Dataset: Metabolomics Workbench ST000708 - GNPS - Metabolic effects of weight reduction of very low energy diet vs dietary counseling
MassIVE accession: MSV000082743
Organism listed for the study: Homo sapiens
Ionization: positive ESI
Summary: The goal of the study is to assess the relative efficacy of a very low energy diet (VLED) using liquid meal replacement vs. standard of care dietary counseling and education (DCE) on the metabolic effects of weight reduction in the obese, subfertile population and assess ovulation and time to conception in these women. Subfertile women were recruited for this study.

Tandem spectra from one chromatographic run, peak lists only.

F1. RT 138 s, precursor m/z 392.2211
310.167;1000
149.022;662
150.025;405
271.941;285
351.189;204
308.143;56
351.216;40
168.034;36
197.093;36
280.160;32

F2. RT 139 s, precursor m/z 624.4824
368.246;1000
295.191;533
624.483;443
88.112;106
564.252;80
221.084;33
551.228;24
100.115;20
369.129;19
313.195;18

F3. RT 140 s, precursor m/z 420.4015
88.112;1000
403.309;925
171.138;916
420.403;784
300.197;342
149.019;107
57.073;66

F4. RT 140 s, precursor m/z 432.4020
415.209;1000
432.402;731
119.087;499
100.114;274
397.302;219
135.078;164
281.146;145
415.282;96
83.085;14

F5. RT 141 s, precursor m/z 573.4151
453.181;1000
573.410;263
513.117;36
564.891;30
453.226;29
556.407;22
513.172;22
471.238;21
469.145;21
453.085;20

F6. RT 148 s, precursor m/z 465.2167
331.142;1000
235.150;909
220.127;343
465.217;265
223.148;243
299.112;164
405.214;164
448.123;141
281.109;134
237.161;114

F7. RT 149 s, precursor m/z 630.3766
630.379;1000
531.270;302
119.086;78
100.113;60
263.127;50
397.198;46
411.190;33
307.120;23
133.068;15
268.299;14

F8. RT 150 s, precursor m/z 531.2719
531.271;1000
119.085;412
133.065;118
397.193;98
263.123;55
411.192;49
395.186;37
235.151;34
307.119;32
307.135;31

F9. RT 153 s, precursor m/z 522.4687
522.472;1000
88.113;320
505.236;181
449.130;124
379.099;95
391.244;29
449.171;21
505.257;11

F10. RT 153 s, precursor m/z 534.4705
534.471;1000
100.113;127
474.225;108
119.085;50
120.089;31
83.089;28
433.146;28
239.151;26
397.029;13
316.232;12

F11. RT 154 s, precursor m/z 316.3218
316.323;1000
256.264;168
281.247;104
299.175;48
239.162;43
195.952;39
298.149;36
263.235;33
257.246;33
263.247;22

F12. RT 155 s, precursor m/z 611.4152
611.418;1000
267.989;76
551.167;65
219.179;55

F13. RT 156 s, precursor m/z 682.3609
682.361;1000
637.301;192
581.242;109
525.179;21
337.024;6

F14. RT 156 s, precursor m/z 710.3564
637.303;1000
581.240;421
710.356;347
525.175;87
337.023;21
393.086;20
469.112;16

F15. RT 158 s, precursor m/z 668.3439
637.306;1000
668.345;988
581.238;455
525.180;80
346.308;66
654.323;44
661.280;43
638.323;42
659.267;33
337.012;25

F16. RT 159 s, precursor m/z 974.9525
637.302;1000
659.284;663
974.956;555
654.325;192
638.307;168
581.240;146
639.307;96
660.289;75
640.315;43
655.337;36

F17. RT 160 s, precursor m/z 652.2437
635.282;1000
635.327;119
635.409;95
184.069;38

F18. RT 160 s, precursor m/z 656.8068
637.306;1000
639.309;688
640.318;424
581.245;315
583.247;287
656.809;243
584.253;119
654.329;115
638.305;89
525.180;75

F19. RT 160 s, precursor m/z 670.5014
670.510;1000
283.264;607
659.281;161
653.488;90
653.438;53
133.082;51
653.463;42
597.236;30
639.297;21
177.123;16

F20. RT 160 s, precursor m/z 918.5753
637.303;1000
918.571;715
581.240;269
525.182;36
282.278;30

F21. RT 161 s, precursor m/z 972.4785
637.304;1000
654.330;279
581.240;168
972.476;160
638.307;111
655.336;33
525.180;28
582.243;13

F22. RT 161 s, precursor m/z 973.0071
637.304;1000
638.308;531
654.330;256
581.241;176
655.333;138
582.245;78
639.313;32
525.179;32

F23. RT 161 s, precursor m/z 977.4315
659.283;1000
977.434;473
660.291;72
660.269;19
661.290;16
974.309;12
639.312;11
638.330;10

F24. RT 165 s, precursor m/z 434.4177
88.113;1000
434.412;478
121.091;26

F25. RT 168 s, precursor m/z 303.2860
138.966;1000
107.071;458
98.973;275
219.118;273
268.194;242
199.028;234
89.062;226
88.115;225
285.181;218
286.213;187

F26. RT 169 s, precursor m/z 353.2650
353.264;1000
270.110;63
232.919;60
127.086;50
335.281;48
292.977;34
280.095;34
311.175;25
181.123;24
270.142;20

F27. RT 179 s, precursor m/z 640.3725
640.377;1000
102.128;226
539.253;66
623.335;55
580.208;38
101.109;19
101.117;16
100.108;13
159.073;8

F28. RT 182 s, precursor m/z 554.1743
371.101;1000
355.069;746
223.062;242
281.050;221
554.175;219
266.999;217
207.032;117
537.148;101
420.186;74
519.138;51

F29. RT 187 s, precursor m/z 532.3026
119.085;1000
120.088;417
133.064;193
398.202;162
412.185;141
263.125;110
264.129;97
134.067;86
397.200;64
411.174;56

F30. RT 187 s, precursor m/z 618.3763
618.377;1000
88.113;394
559.168;158
531.273;44
558.157;39
441.243;21
498.206;19
397.184;17
454.195;16
499.156;14

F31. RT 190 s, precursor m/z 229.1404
187.148;1000
127.957;965
168.994;594
128.957;415
95.976;358
127.076;309
229.140;276
127.098;206
127.083;172
168.977;119

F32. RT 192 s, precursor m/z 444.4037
324.228;1000
323.224;355
310.213;238
384.250;215
309.209;100
100.112;65
383.245;38
427.309;37
310.239;33
342.251;27

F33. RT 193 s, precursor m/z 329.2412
329.242;1000
98.985;385
174.992;146
252.999;115
176.990;92
250.999;46
312.312;41
80.975;28
252.984;28
256.260;25

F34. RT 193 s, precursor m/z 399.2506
341.194;1000
299.165;638
341.211;379
339.201;377
382.259;361
339.219;302
101.094;288
199.071;198
145.093;197
299.185;142

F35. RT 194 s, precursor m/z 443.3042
323.225;1000
309.208;286
383.244;185
383.277;58
322.201;42
341.230;23
309.238;16

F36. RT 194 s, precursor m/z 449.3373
367.280;1000
389.258;332
59.062;171
104.992;126
407.278;124
117.015;57
127.088;39
328.215;32
315.211;31
315.229;31

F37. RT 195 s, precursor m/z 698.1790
638.158;1000
698.172;394
521.143;203
594.162;181
594.184;78
498.150;32
656.172;29
309.207;25
550.184;20
638.121;14

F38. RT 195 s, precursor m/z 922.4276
922.426;1000
638.155;786
594.165;115
656.167;36
521.143;32
498.146;13
637.298;9

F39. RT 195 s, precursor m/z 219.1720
219.175;1000
98.977;845
203.142;273
159.034;198
54.988;135
158.996;125
133.099;123
119.084;75
161.132;67
128.064;57

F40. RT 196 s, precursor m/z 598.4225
219.174;1000
220.177;738
581.375;101
203.142;31
525.313;29
204.146;17
163.111;15

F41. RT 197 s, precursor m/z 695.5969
351.308;1000
580.551;385
695.588;280
580.506;156
635.495;89
329.236;53
155.030;29
350.301;22

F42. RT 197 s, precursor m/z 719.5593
413.262;1000
329.240;104

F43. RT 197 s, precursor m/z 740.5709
740.561;1000
667.517;568
396.273;521
227.202;480
680.555;424
171.136;219
323.230;195
413.267;150
309.217;137
680.335;103

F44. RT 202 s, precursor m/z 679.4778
679.475;1000
619.184;171
100.113;153
184.073;29
618.176;17
618.207;15
83.088;14
677.291;11
617.159;10
619.139;5

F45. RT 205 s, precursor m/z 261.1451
98.976;1000
99.978;297
140.000;232
160.036;211
159.032;194
160.000;175
141.005;165
158.996;164
201.061;147
201.026;87

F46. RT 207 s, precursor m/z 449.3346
449.338;1000
59.063;607
432.326;50
206.106;34

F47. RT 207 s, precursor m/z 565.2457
565.252;1000
509.178;253
453.116;182
279.110;179
223.052;144
271.197;123
509.211;96
397.069;85
377.115;42
215.142;31

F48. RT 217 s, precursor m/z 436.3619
149.022;1000
391.281;971
167.030;131
279.155;95
271.969;72
261.150;65
113.132;57
419.328;51
419.386;47
419.307;41

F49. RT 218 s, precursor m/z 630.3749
630.375;1000
531.275;394
100.112;113
119.083;59
397.201;45
307.125;35
496.182;27
411.189;25
571.159;19
133.063;18

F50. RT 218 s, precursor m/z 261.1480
98.976;1000
160.044;617
159.023;355
141.041;334
158.999;331
159.997;285
201.056;266
141.001;201
99.981;188
140.965;178

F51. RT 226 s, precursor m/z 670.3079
653.279;1000
597.213;244
670.304;183
541.159;109
653.357;24
329.094;21
653.404;18
409.054;13
352.998;12
385.156;11

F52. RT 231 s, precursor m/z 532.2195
532.222;1000
417.153;417
515.352;302
497.381;223
417.169;156
515.325;83
361.090;55
472.007;47
472.145;47
411.886;44

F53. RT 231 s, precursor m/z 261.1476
98.975;1000
141.007;334
201.060;259
159.036;246
99.981;221
160.039;181
182.931;106
201.038;74
71.954;66
139.000;61

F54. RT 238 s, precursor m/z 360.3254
360.326;1000
163.075;542
343.154;136
105.034;124
105.068;89
122.095;54
214.953;43
343.098;35
88.114;33
240.982;30

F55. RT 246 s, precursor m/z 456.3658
456.372;1000
415.271;917
439.345;745
351.320;467
333.321;422
383.329;360
396.292;330
421.332;195
379.322;185
315.307;168

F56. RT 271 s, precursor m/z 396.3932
59.063;1000
396.392;717
338.341;360
321.311;49
137.131;16

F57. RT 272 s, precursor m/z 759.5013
219.172;1000
184.075;236
421.334;163
177.127;141
741.538;113
422.360;86
742.452;59
422.347;37
203.139;34
757.135;33

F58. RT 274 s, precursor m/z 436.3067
436.312;1000
376.286;647
391.278;167
149.024;158
374.271;120
279.160;45
375.101;28
419.306;21
394.300;21
167.039;20

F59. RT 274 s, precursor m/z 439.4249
439.425;1000
338.342;968
102.092;894
102.129;772
376.297;419
394.327;321
376.278;310
100.111;232
101.115;213
379.174;157

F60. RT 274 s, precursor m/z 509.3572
436.309;1000
376.290;509
374.259;33
374.296;16
